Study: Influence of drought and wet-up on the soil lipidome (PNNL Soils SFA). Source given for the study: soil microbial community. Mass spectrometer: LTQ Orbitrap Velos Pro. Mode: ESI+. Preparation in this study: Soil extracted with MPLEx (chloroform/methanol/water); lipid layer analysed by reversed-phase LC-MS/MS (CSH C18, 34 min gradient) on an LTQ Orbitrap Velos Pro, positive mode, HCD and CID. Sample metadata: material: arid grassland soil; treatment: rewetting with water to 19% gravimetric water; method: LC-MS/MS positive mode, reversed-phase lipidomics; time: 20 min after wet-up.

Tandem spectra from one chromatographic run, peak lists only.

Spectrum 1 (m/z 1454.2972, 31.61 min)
mass/charge | int
---: | ---:
676.941 | 3
753.616 | 5
847.139 | 4
848.133 | 3
894.943 | 4
912.209 | 3
973.568 | 6
1058.121 | 4
1171.806 | 3
1196.390 | 3
1255.306 | 5
1375.322 | 3
1379.337 | 3
1385.884 | 3
1393.312 | 4
1395.374 | 7
1407.478 | 7
1423.239 | 5
1437.028 | 25
1438.042 | 19
1438.697 | 4
1454.309 | 100

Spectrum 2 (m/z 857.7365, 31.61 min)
mass/charge | int
---: | ---:
97.101 | 3
111.116 | 3
151.075 | 13
165.091 | 100
175.075 | 26
177.091 | 13
179.106 | 43
189.091 | 9
191.106 | 7
203.106 | 4
205.122 | 8
217.122 | 5
219.137 | 7
245.153 | 4
325.143 | 4
367.190 | 3
415.356 | 3
427.356 | 2
429.372 | 2
441.372 | 56
443.387 | 18
591.439 | 12

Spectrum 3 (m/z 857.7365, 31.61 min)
mass/charge | int
---: | ---:
189.136 | 2
245.146 | 2
415.374 | 4
417.445 | 3
429.380 | 3
441.388 | 100
443.400 | 17
577.567 | 2
579.483 | 2
590.355 | 4
591.500 | 79
593.507 | 12
633.483 | 2
839.776 | 8

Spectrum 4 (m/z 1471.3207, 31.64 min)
mass/charge | int
---: | ---:
490.653 | 40
662.637 | 23
780.362 | 38
852.796 | 25
1043.804 | 58
1062.225 | 29
1066.967 | 19
1083.465 | 100
1117.179 | 26
1130.965 | 61
1155.936 | 19
1239.396 | 47
1259.283 | 27
1314.302 | 19
1334.911 | 55
1403.985 | 22
1419.511 | 41
1425.128 | 44
1427.224 | 47
1429.238 | 20
1453.110 | 89
1454.449 | 15

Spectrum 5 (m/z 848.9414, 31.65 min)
mass/charge | int
---: | ---:
534.597 | 1
535.600 | 3
536.604 | 2
590.660 | 2
591.663 | 6
592.666 | 4
595.657 | 1
829.929 | 4
830.933 | 4
831.931 | 1
848.941 | 100

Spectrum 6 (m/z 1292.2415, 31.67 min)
mass/charge | int
---: | ---:
551.558 | 13
553.583 | 20
567.540 | 8
569.626 | 12
609.607 | 19
611.612 | 14
627.606 | 17
629.613 | 13
645.613 | 25
647.658 | 9
663.638 | 10
665.762 | 8
683.702 | 12
685.843 | 10
701.650 | 27
719.733 | 28
721.679 | 9
737.656 | 45
1200.275 | 20
1218.289 | 30
1256.219 | 22
1274.239 | 100

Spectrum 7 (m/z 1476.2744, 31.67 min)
mass/charge | int
---: | ---:
1475.130 | 1
1475.462 | 1
1475.625 | 1
1475.841 | 1
1476.274 | 100

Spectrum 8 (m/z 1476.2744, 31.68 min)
mass/charge | int
---: | ---:
1476.487 | 100

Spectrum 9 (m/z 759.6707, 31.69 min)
mass/charge | int
---: | ---:
665.601 | 32
683.624 | 40
701.635 | 100
702.305 | 4

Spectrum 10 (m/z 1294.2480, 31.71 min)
mass/charge | int
---: | ---:
553.737 | 11
554.710 | 9
610.666 | 8
628.672 | 9
629.583 | 7
645.732 | 9
646.724 | 11
684.783 | 7
701.709 | 8
702.724 | 11
703.660 | 9
719.700 | 8
720.706 | 13
721.725 | 9
737.721 | 13
738.688 | 26
739.798 | 16
1202.223 | 16
1220.356 | 26
1258.259 | 21
1275.600 | 10
1276.320 | 100

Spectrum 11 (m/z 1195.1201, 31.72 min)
mass/charge | int
---: | ---:
707.736 | 6
731.105 | 6
768.237 | 6
900.816 | 11
914.954 | 11
916.646 | 8
924.922 | 11
939.846 | 6
953.872 | 8
1040.908 | 6
1057.490 | 7
1059.564 | 6
1125.564 | 6
1135.305 | 7
1136.993 | 6
1149.018 | 12
1151.153 | 6
1159.924 | 8
1164.479 | 7
1177.094 | 100
1178.159 | 84
1186.334 | 12

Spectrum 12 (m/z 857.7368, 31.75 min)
mass/charge | int
---: | ---:
179.051 | 2
189.027 | 2
415.357 | 3
417.401 | 3
429.513 | 4
441.424 | 100
443.436 | 18
577.609 | 2
579.519 | 2
591.472 | 74
592.174 | 2
593.462 | 11
633.496 | 2
839.894 | 9

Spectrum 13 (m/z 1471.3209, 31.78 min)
mass/charge | int
---: | ---:
668.701 | 15
770.903 | 12
988.064 | 16
1026.890 | 12
1048.537 | 20
1074.302 | 12
1150.907 | 12
1152.208 | 12
1159.075 | 12
1160.994 | 13
1199.994 | 15
1339.563 | 12
1383.463 | 25
1386.983 | 14
1401.850 | 13
1403.986 | 23
1425.255 | 15
1427.310 | 12
1428.567 | 16
1435.649 | 13
1453.566 | 100
1454.302 | 13

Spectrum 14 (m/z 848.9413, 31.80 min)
mass/charge | int
---: | ---:
535.695 | 1
591.801 | 2
592.863 | 1
830.135 | 8
831.149 | 3
832.103 | 1
848.940 | 100

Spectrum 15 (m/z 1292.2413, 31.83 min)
mass/charge | int
---: | ---:
551.611 | 8
553.597 | 14
569.640 | 7
609.620 | 14
611.795 | 9
627.680 | 13
629.718 | 8
645.613 | 16
663.796 | 9
665.770 | 5
683.793 | 12
685.819 | 8
701.720 | 21
703.700 | 6
719.718 | 26
737.714 | 42
1200.248 | 22
1218.272 | 29
1236.312 | 6
1256.309 | 24
1274.273 | 100
1275.185 | 6

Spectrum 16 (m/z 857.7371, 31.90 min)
mass/charge | int
---: | ---:
97.101 | 3
111.117 | 3
151.075 | 13
165.091 | 100
175.075 | 27
177.091 | 15
179.106 | 45
189.091 | 8
191.106 | 6
203.106 | 5
205.122 | 7
217.122 | 4
219.138 | 7
245.153 | 3
325.143 | 3
415.357 | 2
441.372 | 50
443.387 | 15
591.440 | 11
839.855 | 15

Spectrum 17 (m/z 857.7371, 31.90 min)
mass/charge | int
---: | ---:
179.131 | 3
245.120 | 3
415.366 | 4
417.423 | 2
429.393 | 3
441.387 | 100
443.431 | 19
577.472 | 2
579.559 | 2
590.640 | 4
591.526 | 82
593.547 | 9
705.729 | 2
839.900 | 25
840.708 | 2

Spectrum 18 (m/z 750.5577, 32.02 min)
mass/charge | int
---: | ---:
482.410 | 6
483.326 | 8
625.498 | 5
662.601 | 6
663.564 | 42
681.453 | 13
682.496 | 10
690.514 | 7
692.524 | 11
694.535 | 6
705.478 | 5
706.519 | 8
714.522 | 13
715.792 | 7
720.353 | 7
722.454 | 6
723.372 | 6
731.831 | 24
732.681 | 100
733.666 | 16
740.921 | 8
741.912 | 7

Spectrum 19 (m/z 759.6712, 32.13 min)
mass/charge | int
---: | ---:
665.658 | 31
683.658 | 41
701.647 | 100
702.421 | 3

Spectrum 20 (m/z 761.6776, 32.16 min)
mass/charge | int
---: | ---:
495.353 | 3
666.735 | 7
667.718 | 29
684.796 | 8
685.716 | 40
692.428 | 3
702.769 | 25
703.705 | 100
704.668 | 2
742.884 | 2
743.624 | 11
744.547 | 2

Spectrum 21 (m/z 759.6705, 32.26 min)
mass/charge | int
---: | ---:
665.622 | 32
683.613 | 44
701.608 | 100
702.325 | 4

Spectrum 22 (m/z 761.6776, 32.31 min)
mass/charge | int
---: | ---:
133.086 | 3
155.888 | 2
184.073 | 27
196.882 | 2
231.063 | 5
336.767 | 2
384.325 | 9
385.328 | 13
386.334 | 8
387.228 | 2
401.351 | 7
402.355 | 18
403.358 | 11
437.454 | 3
495.344 | 25
509.226 | 3
666.590 | 4
667.601 | 37
674.452 | 3
692.317 | 10
720.784 | 3
761.677 | 100

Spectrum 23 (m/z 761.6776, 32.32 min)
mass/charge | int
---: | ---:
495.472 | 3
666.744 | 6
667.713 | 27
684.854 | 10
685.714 | 39
692.447 | 2
702.749 | 21
703.695 | 100
743.574 | 8
744.454 | 2

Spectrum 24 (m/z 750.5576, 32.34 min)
mass/charge | int
---: | ---:
493.560 | 40
494.547 | 13
520.553 | 27
548.967 | 6
549.809 | 11
663.554 | 37
680.815 | 8
681.481 | 10
682.340 | 14
690.767 | 7
694.642 | 10
704.681 | 8
705.534 | 7
706.358 | 7
714.438 | 9
722.289 | 14
723.430 | 8
731.790 | 28
732.640 | 100
733.476 | 24
734.230 | 6
742.029 | 8

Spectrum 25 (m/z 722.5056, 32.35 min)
mass/charge | int
---: | ---:
291.264 | 3
335.353 | 2
579.487 | 2
620.427 | 2
654.397 | 6
661.557 | 4
663.747 | 5
664.791 | 4
703.697 | 4
704.722 | 16
705.563 | 100
706.228 | 3

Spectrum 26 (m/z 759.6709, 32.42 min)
mass/charge | int
---: | ---:
665.697 | 28
683.672 | 42
701.695 | 100

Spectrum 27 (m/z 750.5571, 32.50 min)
mass/charge | int
---: | ---:
482.452 | 14
483.441 | 11
492.807 | 12
493.663 | 17
549.627 | 12
649.695 | 10
663.475 | 58
664.481 | 8
681.294 | 18
682.470 | 16
690.446 | 11
692.567 | 12
705.725 | 8
706.796 | 11
714.900 | 10
718.640 | 11
719.933 | 9
722.220 | 8
731.907 | 41
732.666 | 100
733.611 | 25
741.888 | 9

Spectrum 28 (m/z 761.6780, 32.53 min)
mass/charge | int
---: | ---:
666.733 | 6
667.718 | 31
684.765 | 10
685.717 | 42
692.486 | 2
702.856 | 28
703.707 | 100
705.188 | 2
742.866 | 2
743.580 | 11
744.541 | 3

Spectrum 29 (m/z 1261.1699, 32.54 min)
mass/charge | int
---: | ---:
832.751 | 4
847.641 | 5
860.686 | 3
880.888 | 3
924.949 | 6
978.061 | 3
982.996 | 4
993.980 | 4
994.971 | 6
1004.824 | 3
1191.824 | 4
1192.724 | 6
1202.435 | 4
1203.247 | 6
1217.450 | 4
1219.321 | 4
1225.235 | 13
1226.232 | 7
1229.023 | 4
1243.184 | 100
1244.109 | 22
1252.463 | 8

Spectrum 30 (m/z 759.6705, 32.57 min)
mass/charge | int
---: | ---:
112.886 | 3
157.966 | 3
178.916 | 3
184.074 | 7
193.048 | 3
197.154 | 3
203.084 | 3
230.842 | 3
275.325 | 3
309.170 | 3
325.151 | 3
355.303 | 6
379.344 | 3
384.326 | 100
401.352 | 71
549.806 | 3
652.451 | 4
665.596 | 28
674.345 | 4
717.779 | 3
758.031 | 3
759.675 | 14

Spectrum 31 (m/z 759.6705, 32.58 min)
mass/charge | int
---: | ---:
665.576 | 31
683.614 | 43
701.615 | 100
702.339 | 2
759.664 | 3

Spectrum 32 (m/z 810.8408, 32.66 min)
mass/charge | int
---: | ---:
810.264 | 1
810.336 | 1
810.405 | 1
810.474 | 1
810.542 | 1
810.841 | 100
811.073 | 1
811.135 | 1
811.206 | 1
811.272 | 1

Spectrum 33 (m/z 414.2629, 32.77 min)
mass/charge | int
---: | ---:
97.006 | 2
109.145 | 2
200.046 | 2
201.024 | 2
216.083 | 14
230.145 | 1
241.108 | 1
242.217 | 1
255.236 | 2
274.132 | 1
284.153 | 1
297.288 | 1
301.213 | 3
358.283 | 2
395.366 | 26
396.264 | 63
397.233 | 41
414.258 | 100

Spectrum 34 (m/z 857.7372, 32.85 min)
mass/charge | int
---: | ---:
179.025 | 2
189.000 | 3
245.126 | 2
415.457 | 4
417.414 | 4
429.394 | 4
441.382 | 100
443.387 | 19
577.460 | 2
579.510 | 3
591.448 | 85
593.516 | 10
633.481 | 3
839.763 | 12

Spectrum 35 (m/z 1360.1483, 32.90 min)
mass/charge | int
---: | ---:
427.261 | 2
439.435 | 3
441.337 | 7
589.506 | 6
591.507 | 7
855.644 | 70
857.709 | 100
873.712 | 52
931.863 | 4
1283.871 | 4
1299.857 | 2
1300.727 | 4
1302.139 | 52
1323.833 | 4
1331.568 | 3
1342.034 | 23
1343.233 | 7

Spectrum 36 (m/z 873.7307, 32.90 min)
mass/charge | int
---: | ---:
415.413 | 5
433.375 | 6
439.351 | 17
441.385 | 26
443.496 | 8
455.388 | 6
457.387 | 11
459.405 | 6
562.806 | 8
578.779 | 7
589.532 | 12
590.880 | 17
591.532 | 44
593.541 | 9
607.511 | 51
609.602 | 5
737.449 | 5
787.398 | 8
805.520 | 18
837.652 | 5
855.680 | 99
856.991 | 100

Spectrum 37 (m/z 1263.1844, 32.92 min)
mass/charge | int
---: | ---:
833.594 | 4
835.844 | 2
851.493 | 100
852.308 | 4
892.176 | 2
997.806 | 3
1148.239 | 3
1176.459 | 2
1195.594 | 3
1204.153 | 6
1205.664 | 5
1218.205 | 4
1219.819 | 4
1227.771 | 4
1228.615 | 3
1232.045 | 4
1233.100 | 2
1236.068 | 4
1245.097 | 2
1246.085 | 63
1247.135 | 27
1254.677 | 3

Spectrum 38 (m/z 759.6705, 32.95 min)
mass/charge | int
---: | ---:
665.625 | 31
683.605 | 42
701.592 | 100

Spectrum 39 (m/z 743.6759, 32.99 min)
mass/charge | int
---: | ---:
667.641 | 68
674.374 | 16
675.384 | 4
685.642 | 100
724.815 | 2
725.583 | 9
726.605 | 2

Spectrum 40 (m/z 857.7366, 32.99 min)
mass/charge | int
---: | ---:
97.100 | 3
111.116 | 3
151.075 | 14
165.091 | 100
175.075 | 28
177.090 | 16
179.106 | 42
189.091 | 8
191.106 | 7
203.106 | 4
205.122 | 8
217.121 | 5
219.137 | 7
231.137 | 2
245.152 | 3
325.142 | 5
367.189 | 2
415.356 | 4
429.371 | 2
441.372 | 47
443.387 | 15
591.439 | 9

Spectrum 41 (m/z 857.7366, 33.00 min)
mass/charge | int
---: | ---:
179.040 | 2
189.117 | 2
245.116 | 2
415.420 | 4
417.454 | 4
429.390 | 3
441.385 | 100
442.151 | 3
443.363 | 17
577.555 | 2
579.583 | 2
591.439 | 81
593.490 | 11
633.544 | 3
839.660 | 10
840.603 | 3

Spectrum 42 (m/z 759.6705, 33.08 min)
mass/charge | int
---: | ---:
269.042 | 3
384.325 | 100
401.351 | 64
407.748 | 3
414.347 | 3
495.092 | 3
509.084 | 3
612.660 | 3
665.593 | 22

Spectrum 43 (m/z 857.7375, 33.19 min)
mass/charge | int
---: | ---:
97.101 | 3
109.101 | 3
111.116 | 3
151.075 | 14
165.091 | 100
175.075 | 27
177.091 | 15
179.106 | 42
189.091 | 10
191.106 | 7
203.106 | 4
205.122 | 6
217.122 | 4
219.138 | 7
231.138 | 3
245.153 | 4
325.143 | 4
367.191 | 3
415.358 | 3
441.372 | 45
443.387 | 13
591.440 | 11

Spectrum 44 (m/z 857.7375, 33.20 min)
mass/charge | int
---: | ---:
179.043 | 2
415.423 | 4
417.370 | 2
429.419 | 4
441.386 | 100
443.399 | 20
577.481 | 3
579.504 | 3
590.657 | 7
591.482 | 77
592.797 | 2
593.500 | 10
633.551 | 4
789.499 | 3
821.670 | 2
839.696 | 25
840.675 | 4

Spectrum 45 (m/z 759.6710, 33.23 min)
mass/charge | int
---: | ---:
665.614 | 31
683.606 | 39
701.645 | 100

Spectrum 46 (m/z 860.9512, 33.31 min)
mass/charge | int
---: | ---:
272.294 | 1
282.315 | 4
296.331 | 9
297.334 | 1
300.326 | 34
301.329 | 3
328.357 | 3
338.378 | 2
352.393 | 4
356.388 | 17
357.391 | 2
842.941 | 5
843.944 | 2
860.950 | 100

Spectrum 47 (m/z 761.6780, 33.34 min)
mass/charge | int
---: | ---:
666.673 | 6
667.661 | 29
684.789 | 9
685.659 | 41
692.273 | 2
702.685 | 21
703.634 | 100
704.363 | 4
743.434 | 10
744.402 | 3

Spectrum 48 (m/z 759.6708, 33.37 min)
mass/charge | int
---: | ---:
665.643 | 32
683.649 | 44
701.631 | 100
702.350 | 4

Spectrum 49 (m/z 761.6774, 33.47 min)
mass/charge | int
---: | ---:
116.943 | 6
135.117 | 5
181.129 | 6
181.808 | 6
184.073 | 82
189.058 | 7
384.193 | 6
384.327 | 25
385.194 | 6
385.329 | 49
386.332 | 32
401.351 | 34
402.355 | 61
403.359 | 41
495.344 | 9
509.224 | 6
623.250 | 12
627.403 | 6
666.602 | 9
667.602 | 100
692.322 | 26
703.622 | 8

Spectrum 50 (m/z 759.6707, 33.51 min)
mass/charge | int
---: | ---:
665.628 | 31
683.633 | 43
701.629 | 100
702.334 | 4
759.670 | 3

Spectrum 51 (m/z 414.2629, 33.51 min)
mass/charge | int
---: | ---:
109.032 | 3
216.101 | 19
217.024 | 4
233.259 | 2
241.182 | 4
242.208 | 2
255.174 | 4
256.152 | 3
269.283 | 2
271.151 | 2
283.205 | 2
287.212 | 2
297.254 | 6
354.389 | 3
395.402 | 45
396.303 | 100
397.376 | 46

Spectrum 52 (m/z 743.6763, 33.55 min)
mass/charge | int
---: | ---:
193.017 | 6
209.013 | 9
221.047 | 25
237.042 | 19
313.104 | 6
314.114 | 8
355.295 | 5
365.171 | 7
383.182 | 16
384.325 | 50
386.341 | 65
401.351 | 32
403.369 | 24
577.236 | 11
590.241 | 5
605.234 | 100
606.240 | 9
667.610 | 11
674.304 | 74
675.307 | 6
718.580 | 5
726.327 | 8

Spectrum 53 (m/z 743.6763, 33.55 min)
mass/charge | int
---: | ---:
667.060 | 6
667.707 | 68
674.348 | 15
675.369 | 5
685.641 | 100
686.413 | 3
725.602 | 10
726.577 | 4

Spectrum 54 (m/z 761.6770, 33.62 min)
mass/charge | int
---: | ---:
666.743 | 8
667.695 | 31
684.821 | 12
685.698 | 43
692.379 | 2
702.823 | 28
703.698 | 100
743.518 | 11
744.549 | 3

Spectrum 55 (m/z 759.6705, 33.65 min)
mass/charge | int
---: | ---:
665.658 | 31
683.653 | 42
701.652 | 100

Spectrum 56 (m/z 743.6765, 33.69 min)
mass/charge | int
---: | ---:
97.101 | 5
105.069 | 6
159.136 | 4
186.103 | 5
221.047 | 17
237.041 | 16
239.060 | 7
313.103 | 6
314.111 | 8
381.167 | 7
383.178 | 13
384.326 | 47
386.341 | 62
401.351 | 24
403.368 | 21
577.243 | 10
605.235 | 100
606.239 | 7
674.305 | 72
675.320 | 4
725.644 | 4
726.331 | 8

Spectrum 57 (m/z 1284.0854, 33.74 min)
mass/charge | int
---: | ---:
165.091 | 52
166.094 | 6
323.126 | 7
325.143 | 23
326.146 | 7
453.372 | 14
454.376 | 7
469.367 | 28
470.369 | 14
577.423 | 6
589.423 | 37
590.427 | 24
815.725 | 9
816.728 | 13
854.710 | 8
855.719 | 71
856.723 | 100
868.726 | 7
999.778 | 5
1000.781 | 13
1267.078 | 18
1284.084 | 42

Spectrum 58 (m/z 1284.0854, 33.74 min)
mass/charge | int
---: | ---:
325.205 | 7
453.450 | 6
589.486 | 11
590.548 | 8
748.822 | 3
815.785 | 11
816.843 | 14
854.789 | 9
855.834 | 83
856.807 | 100
867.786 | 7
868.845 | 10
985.989 | 3
986.858 | 7
987.903 | 3
988.915 | 4
999.859 | 9
1000.901 | 22
1019.054 | 3
1257.336 | 3
1266.349 | 9
1267.231 | 71

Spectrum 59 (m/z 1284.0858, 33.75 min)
mass/charge | int
---: | ---:
165.091 | 17
311.127 | 1
323.127 | 2
325.142 | 7
453.372 | 6
469.367 | 12
519.419 | 2
537.431 | 2
549.427 | 2
571.412 | 1
576.417 | 1
577.423 | 1
589.424 | 16
815.726 | 5
837.711 | 2
854.712 | 7
855.721 | 50
867.719 | 3
985.769 | 1
999.777 | 8
1266.071 | 7
1284.083 | 100

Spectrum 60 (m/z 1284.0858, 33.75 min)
mass/charge | int
---: | ---:
325.109 | 6
453.407 | 4
537.581 | 2
589.474 | 12
747.739 | 4
815.824 | 16
839.852 | 2
853.783 | 2
855.034 | 14
855.784 | 100
856.553 | 4
867.827 | 11
985.868 | 5
987.873 | 2
999.849 | 23
1017.921 | 4
1238.108 | 2
1256.091 | 3
1266.167 | 53
